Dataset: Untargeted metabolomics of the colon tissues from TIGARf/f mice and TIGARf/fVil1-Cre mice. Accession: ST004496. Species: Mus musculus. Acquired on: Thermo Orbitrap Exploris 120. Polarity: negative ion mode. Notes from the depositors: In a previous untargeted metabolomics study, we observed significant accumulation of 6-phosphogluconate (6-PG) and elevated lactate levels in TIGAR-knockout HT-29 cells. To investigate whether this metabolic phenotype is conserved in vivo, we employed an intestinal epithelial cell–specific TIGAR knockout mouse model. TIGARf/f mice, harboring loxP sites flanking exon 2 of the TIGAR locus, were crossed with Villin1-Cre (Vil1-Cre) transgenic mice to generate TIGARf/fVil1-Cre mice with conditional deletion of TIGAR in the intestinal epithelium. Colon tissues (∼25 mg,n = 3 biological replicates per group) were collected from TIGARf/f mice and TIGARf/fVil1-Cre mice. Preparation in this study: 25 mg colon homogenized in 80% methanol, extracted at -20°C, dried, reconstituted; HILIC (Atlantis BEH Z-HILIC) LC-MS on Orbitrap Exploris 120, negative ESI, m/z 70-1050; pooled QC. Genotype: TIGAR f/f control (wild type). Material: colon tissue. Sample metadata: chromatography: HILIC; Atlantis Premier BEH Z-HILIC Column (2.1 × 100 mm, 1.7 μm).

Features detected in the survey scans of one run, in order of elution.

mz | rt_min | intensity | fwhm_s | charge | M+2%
285.089 | 2.33 | 8.6e5 | 2 | 1 | -
296.081 | 2.33 | 5.8e5 | 2 | 1 | -
163.061 | 2.33 | 1.3e6 | 2 | - | -
142.999 | 2.33 | 5.7e5 | 1 | - | -
214.016 | 2.34 | 1.4e6 | 4 | 1 | 5
168.989 | 2.34 | 1.0e6 | 2 | - | -
205.072 | 2.34 | 6.7e5 | 4 | 1 | -
122.025 | 2.34 | 5.7e5 | 2 | 1 | -
368.131 | 2.34 | 2.6e6 | 2 | 1 | 9
173.009 | 2.34 | 8.6e5 | 1 | - | -
287.014 | 2.34 | 3.6e6 | 2 | 1 | 10
194.049 | 2.34 | 1.8e6 | 3 | - | -
101.024 | 2.34 | 1.3e6 | 4 | - | -
298.108 | 2.34 | 5.9e5 | 2 | 1 | -
83.025 | 2.34 | 5.3e5 | 2 | - | -
190.018 | 2.34 | 3.9e5 | 2 | - | -
442.139 | 2.35 | 3.3e6 | 2 | 1 | 4
216.990 | 2.35 | 2.3e6 | 1 | 1 | 4
142.999 | 2.35 | 2.3e6 | 1 | 1 | -
173.009 | 2.35 | 1.5e6 | 2 | 1 | -
189.034 | 2.35 | 9.3e5 | 3 | 1 | -
353.102 | 2.35 | 6.9e5 | 2 | 1 | -
306.029 | 2.35 | 5.6e5 | 2 | 1 | -
168.014 | 2.35 | 2.2e6 | 1 | - | -
117.958 | 2.35 | 3.5e5 | 4 | - | -
321.020 | 2.36 | 6.8e5 | 4 | 1 | 8
88.040 | 2.36 | 6.1e5 | 6 | - | -
124.007 | 2.36 | 4.1e5 | 4 | - | -
142.999 | 2.36 | 1.5e6 | 1 | 1 | -
79.957 | 2.36 | 6.8e5 | 5 | - | -
181.051 | 2.36 | 4.9e5 | 3 | 1 | -
147.030 | 2.36 | 4.5e5 | 3 | - | -
436.143 | 2.36 | 3.6e5 | 2 | 1 | 13
167.021 | 2.37 | 2.3e6 | 5 | 1 | 7
242.078 | 2.37 | 1.3e6 | 6 | 1 | -
168.989 | 2.37 | 1.0e6 | 2 | - | -
112.052 | 2.37 | 5.8e5 | 3 | - | -
167.017 | 2.37 | 4.2e5 | 5 | - | -
274.012 | 2.37 | 3.7e5 | 2 | - | -
106.981 | 2.37 | 5.8e5 | 2 | - | -
201.026 | 2.38 | 2.3e6 | 7 | - | -
131.091 | 2.38 | 7.6e5 | 2 | - | -
111.020 | 2.38 | 5.0e5 | 2 | - | -
203.082 | 2.38 | 4.1e5 | 1 | - | -
89.024 | 2.39 | 1.6e6 | 1 | - | -
164.072 | 2.39 | 6.1e5 | 4 | - | -
112.052 | 2.39 | 5.8e5 | 1 | 1 | -
250.996 | 2.39 | 1.7e6 | 5 | - | -
122.976 | 2.39 | 7.1e5 | 5 | - | -
196.028 | 2.39 | 5.7e5 | 1 | - | -
85.004 | 2.39 | 4.0e5 | 1 | - | -
157.014 | 2.41 | 3.8e5 | 5 | - | -
131.091 | 2.41 | 1.2e6 | 1 | - | -
122.976 | 2.41 | 7.1e5 | 3 | - | -
106.981 | 2.41 | 3.9e5 | 2 | - | -
89.024 | 2.42 | 1.6e6 | 1 | - | -
127.999 | 2.42 | 4.9e5 | 1 | - | -
196.028 | 2.43 | 9.1e5 | 2 | - | -
144.046 | 2.43 | 4.0e5 | 7 | - | -
175.025 | 2.43 | 1.3e6 | 2 | - | -
111.020 | 2.43 | 1.3e6 | 3 | 1 | -
212.090 | 2.43 | 9.3e5 | 5 | - | -
155.010 | 2.44 | 3.8e5 | 5 | 1 | -
131.071 | 2.44 | 3.4e5 | 7 | - | -
217.035 | 2.44 | 1.5e6 | 5 | 1 | 2
112.052 | 2.44 | 5.7e5 | 3 | - | -
88.040 | 2.44 | 5.6e5 | 2 | 1 | -
145.051 | 2.44 | 3.6e5 | 7 | - | -
178.018 | 2.45 | 2.4e6 | 1 | 1 | -
129.019 | 2.45 | 6.5e5 | 4 | - | -
114.031 | 2.45 | 4.3e5 | 4 | - | -
272.099 | 2.45 | 3.5e5 | 7 | 1 | 19
168.989 | 2.45 | 1.0e6 | 4 | - | -
122.976 | 2.45 | 7.7e5 | 3 | - | -
100.988 | 2.45 | 6.1e5 | 2 | - | -
283.164 | 2.45 | 4.4e5 | 6 | 1 | -
191.020 | 2.45 | 4.4e5 | 7 | - | -
157.037 | 2.46 | 1.9e6 | 4 | 1 | -
132.012 | 2.46 | 1.5e6 | 2 | - | -
97.004 | 2.46 | 4.1e5 | 4 | - | -
175.025 | 2.46 | 1.6e6 | 2 | 1 | -
71.014 | 2.46 | 1.1e6 | 2 | - | -
127.999 | 2.46 | 9.2e5 | 4 | - | -
146.966 | 2.47 | 2.1e6 | 9 | - | -
168.989 | 2.47 | 9.1e5 | 1 | - | -
288.060 | 2.47 | 4.3e5 | 6 | 1 | -
164.072 | 2.47 | 4.4e5 | 3 | - | -
204.086 | 2.48 | 1.1e6 | 6 | - | -
112.052 | 2.48 | 5.2e5 | 1 | - | -
131.091 | 2.48 | 1.1e6 | 1 | - | -
159.093 | 2.48 | 3.6e5 | 2 | - | -
365.070 | 2.48 | 3.4e5 | 5 | 1 | 11
99.009 | 2.49 | 1.2e6 | 2 | - | -
168.989 | 2.49 | 9.6e5 | 4 | - | -
285.085 | 2.49 | 5.7e5 | 5 | 1 | -
225.065 | 2.49 | 4.3e5 | 6 | - | -
83.025 | 2.49 | 4.0e5 | 3 | - | -
71.014 | 2.51 | 1.1e6 | 6 | 1 | -
183.986 | 2.51 | 7.9e5 | 3 | 1 | -
337.040 | 2.51 | 5.9e5 | 6 | 1 | -
112.052 | 2.51 | 5.7e5 | 1 | - | -
85.029 | 2.51 | 1.9e6 | 2 | - | -
213.997 | 2.52 | 1.0e6 | 4 | 1 | -
229.145 | 2.52 | 6.7e5 | 2 | - | -
101.024 | 2.52 | 4.1e5 | 4 | - | -
112.052 | 2.52 | 6.2e5 | 8 | - | -
281.028 | 2.52 | 3.9e5 | 3 | 1 | -
99.009 | 2.54 | 1.6e6 | 3 | - | -
152.002 | 2.54 | 4.0e5 | 1 | - | -
73.030 | 2.54 | 3.6e5 | 7 | - | -
420.095 | 2.54 | 5.3e5 | 4 | 1 | -
294.993 | 2.56 | 5.0e5 | 8 | - | -
168.989 | 2.56 | 9.2e5 | 2 | - | -
106.981 | 2.56 | 4.6e5 | 1 | - | -
133.051 | 2.56 | 3.9e5 | 1 | - | -
153.006 | 2.56 | 3.7e5 | 1 | - | -
85.029 | 2.57 | 3.1e6 | 5 | 1 | -
296.074 | 2.57 | 4.5e5 | 4 | - | -
203.023 | 2.57 | 4.5e5 | 21 | - | -
83.014 | 2.57 | 3.7e5 | 8 | - | -
141.017 | 2.57 | 2.6e6 | 10 | - | -
101.024 | 2.57 | 6.5e5 | 1 | 1 | -
142.999 | 2.57 | 5.8e5 | 2 | - | -
73.030 | 2.57 | 3.8e5 | 9 | - | -
122.976 | 2.57 | 8.4e5 | 2 | - | -
143.046 | 2.57 | 7.2e5 | 4 | - | -
233.078 | 2.57 | 6.2e5 | 4 | 1 | -
201.026 | 2.58 | 2.8e6 | 12 | - | -
145.051 | 2.58 | 5.9e5 | 3 | - | -
88.040 | 2.58 | 9.5e5 | 6 | - | -
132.012 | 2.58 | 6.2e5 | 2 | - | -
79.957 | 2.59 | 1.7e6 | 2 | - | -
154.006 | 2.59 | 9.8e5 | 2 | - | -
85.004 | 2.59 | 5.7e5 | 16 | - | -
175.088 | 2.59 | 7.7e5 | 4 | 1 | -
202.026 | 2.59 | 4.0e5 | 23 | - | -
128.035 | 2.60 | 1.9e6 | 2 | - | -
99.009 | 2.60 | 1.0e6 | 3 | - | -
133.051 | 2.60 | 6.0e5 | 5 | 1 | -
132.012 | 2.60 | 5.8e5 | 3 | - | -
83.025 | 2.60 | 5.7e5 | 7 | - | -
231.078 | 2.60 | 5.6e5 | 5 | 1 | -
148.044 | 2.60 | 2.8e6 | 1 | - | -
258.075 | 2.60 | 1.3e6 | 6 | - | -
189.067 | 2.60 | 1.2e6 | 4 | 1 | -
88.040 | 2.60 | 1.1e6 | 2 | 1 | -
236.980 | 2.60 | 9.0e5 | 7 | - | -
260.072 | 2.61 | 5.2e5 | 5 | 1 | -
326.994 | 2.61 | 4.1e5 | 4 | - | -
363.093 | 2.61 | 4.0e5 | 4 | 1 | -
168.989 | 2.61 | 1.0e6 | 5 | - | -
285.094 | 2.61 | 6.9e5 | 5 | - | -
80.965 | 2.62 | 1.0e6 | 5 | - | -
154.007 | 2.62 | 1.0e6 | 4 | - | -
153.002 | 2.62 | 9.7e5 | 5 | - | -
128.035 | 2.62 | 2.9e6 | 2 | - | -
169.041 | 2.62 | 4.5e5 | 11 | - | -
383.167 | 2.62 | 3.7e5 | 2 | 1 | -
152.006 | 2.63 | 9.2e5 | 4 | - | -
205.072 | 2.63 | 3.4e5 | 8 | - | -
152.007 | 2.63 | 5.9e5 | 4 | - | -
364.087 | 2.63 | 4.2e5 | 6 | 1 | -
151.061 | 2.64 | 9.9e5 | 2 | - | -
371.149 | 2.64 | 9.8e5 | 4 | 1 | -
150.040 | 2.64 | 3.6e5 | 5 | - | -
282.084 | 2.64 | 3.1e6 | 5 | 1 | -
220.083 | 2.64 | 8.1e5 | 5 | - | -
382.152 | 2.64 | 6.2e5 | 3 | 1 | -
201.088 | 2.64 | 5.2e5 | 6 | - | -
160.061 | 2.64 | 4.2e5 | 5 | - | -
119.035 | 2.65 | 7.8e5 | 5 | - | -
142.999 | 2.65 | 7.2e5 | 4 | - | -
301.202 | 2.65 | 3.7e5 | 4 | 1 | -
380.136 | 2.65 | 7.2e5 | 4 | - | -
369.133 | 2.65 | 5.4e5 | 4 | 1 | -
128.035 | 2.66 | 3.2e6 | 2 | - | -
141.017 | 2.66 | 2.3e6 | 2 | - | -
218.103 | 2.66 | 9.1e5 | 1 | - | -
251.126 | 2.66 | 5.7e5 | 3 | - | -
100.040 | 2.66 | 5.6e5 | 6 | - | -
311.116 | 2.66 | 1.3e6 | 3 | 1 | -
122.976 | 2.66 | 8.0e5 | 4 | - | -
495.170 | 2.66 | 5.1e5 | 4 | 1 | -
230.047 | 2.67 | 1.2e6 | 4 | 1 | 5
256.059 | 2.67 | 9.0e5 | 9 | - | -
290.055 | 2.67 | 3.4e5 | 5 | - | -
151.061 | 2.67 | 1.8e6 | 2 | 1 | -
233.021 | 2.67 | 1.2e6 | 5 | 1 | 6
319.077 | 2.67 | 8.9e5 | 4 | 1 | 11
103.040 | 2.67 | 7.0e5 | 1 | - | -
137.024 | 2.67 | 5.9e5 | 4 | 1 | -
173.009 | 2.67 | 5.8e5 | 10 | - | -
99.009 | 2.67 | 5.4e5 | 3 | - | -
93.035 | 2.67 | 3.8e5 | 3 | - | -
226.996 | 2.67 | 3.8e5 | 4 | - | -
168.989 | 2.68 | 9.0e5 | 11 | - | -
272.125 | 2.68 | 5.8e5 | 4 | - | -
283.078 | 2.68 | 4.0e5 | 4 | - | -
146.966 | 2.68 | 2.2e6 | 2 | - | -
171.027 | 2.68 | 4.0e5 | 1 | - | -
